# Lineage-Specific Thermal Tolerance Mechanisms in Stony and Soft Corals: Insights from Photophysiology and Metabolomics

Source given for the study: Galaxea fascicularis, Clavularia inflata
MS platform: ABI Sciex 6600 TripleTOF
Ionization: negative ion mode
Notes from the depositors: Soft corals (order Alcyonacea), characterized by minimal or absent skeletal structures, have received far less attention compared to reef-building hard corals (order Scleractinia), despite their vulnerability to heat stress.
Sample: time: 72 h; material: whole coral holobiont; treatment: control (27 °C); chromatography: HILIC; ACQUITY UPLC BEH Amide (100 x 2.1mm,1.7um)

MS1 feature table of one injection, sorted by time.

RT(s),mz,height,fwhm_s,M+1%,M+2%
297,142.051,1.3e6,24,-,-
297,166.051,9.6e5,3,-,-
297,442.106,9.0e5,5,38,27
297,192.959,8.0e5,3,-,-
297,382.097,7.7e5,5,-,-
297,215.129,6.9e5,3,-,-
299,367.105,6.6e6,8,15,3
299,174.041,2.4e6,11,-,-
299,191.067,1.7e6,11,-,-
299,366.109,1.6e6,7,-,-
299,130.051,2.2e6,18,-,-
299,138.020,1.3e6,5,-,-
299,303.156,1.1e6,3,-,-
299,156.030,9.3e5,17,-,-
299,111.009,9.2e5,6,-,-
299,126.020,9.1e5,21,-,-
299,216.051,6.8e5,25,-,-
300,286.078,3.5e6,6,17,14
300,176.057,2.8e6,3,-,-
300,101.024,2.3e6,15,-,-
300,198.045,2.1e6,3,-,-
300,302.056,2.0e6,5,-,-
300,163.025,1.5e6,24,-,-
300,179.056,1.2e6,9,-,-
300,191.020,1.2e6,26,-,-
300,136.991,1.1e6,4,-,-
300,444.068,1.0e6,7,24,-
300,324.130,8.3e5,5,-,-
301,99.020,1.0e7,12,-,-
301,667.140,5.7e6,3,26,-
301,103.004,1.4e6,36,-,-
301,243.992,1.4e6,9,-,-
301,294.120,9.5e6,4,13,-
301,79.030,5.0e6,38,-,-
301,82.030,3.5e6,28,6,-
301,330.096,2.0e6,4,-,-
301,325.098,1.3e6,3,-,-
301,357.115,1.2e6,3,-,-
301,482.169,1.0e6,3,-,-
301,116.072,8.1e5,11,-,-
301,180.981,8.0e5,3,-,-
301,96.960,8.0e5,3,-,-
301,398.167,7.4e5,4,-,-
302,253.093,1.0e7,4,9,-
302,441.142,3.2e6,4,17,-
302,215.033,1.3e6,8,-,-
302,289.070,1.2e6,4,-,-
302,313.114,1.1e6,4,-,-
302,113.024,1.1e6,13,-,-
302,440.146,8.5e5,4,-,-
302,332.093,7.0e5,3,-,-
303,301.177,2.6e6,4,-,-
303,227.140,1.3e6,4,-,-
304,299.006,8.9e5,23,-,-
305,162.041,3.2e6,3,-,-
305,205.000,2.0e6,40,-,-
305,133.992,1.1e6,3,-,-
305,177.982,8.5e5,3,-,-
306,82.041,4.6e6,30,-,-
306,419.156,1.1e6,4,-,-
307,194.906,2.7e6,6,-,-
307,374.992,1.3e6,22,-,-
307,236.068,7.5e5,4,-,-
308,99.009,8.4e5,5,-,-
309,102.056,9.1e5,3,-,-
309,127.051,5.4e6,3,-,-
309,116.025,3.5e6,11,-,-
309,199.805,3.3e6,3,-,-
309,157.098,3.2e6,5,7,-
309,367.208,2.8e6,3,-,-
309,314.121,2.7e6,5,24,15
309,330.098,2.3e6,5,14,-
309,181.072,1.6e6,7,-,-
309,168.015,1.3e6,43,-,-
309,85.006,1.1e6,3,-,-
309,427.216,1.0e6,3,-,-
309,472.110,9.7e5,5,-,-
309,143.083,9.0e5,5,-,-
309,105.019,7.6e5,17,-,-
310,197.808,7.4e6,3,-,-
310,195.811,5.5e6,3,-,-
310,254.112,2.6e6,5,12,-
310,315.040,1.0e6,5,-,-
310,209.042,8.9e5,4,-,-
310,396.124,7.3e5,5,-,-
310,412.103,6.8e5,4,-,-
311,331.071,4.8e6,3,10,-
311,182.032,9.8e5,4,-,-
311,168.981,8.2e5,3,-,-
314,199.098,1.2e6,3,-,-
314,195.906,1.1e6,6,-,-
314,225.063,6.9e5,3,-,-
315,116.929,8.5e6,9,-,-
315,194.906,6.8e6,5,-,-
315,159.041,3.5e6,5,7,-
315,359.015,2.8e6,22,22,14
315,343.037,1.6e6,16,31,26
315,141.031,1.3e6,6,-,-
315,236.990,1.1e6,26,-,-
315,117.929,9.1e5,17,-,-
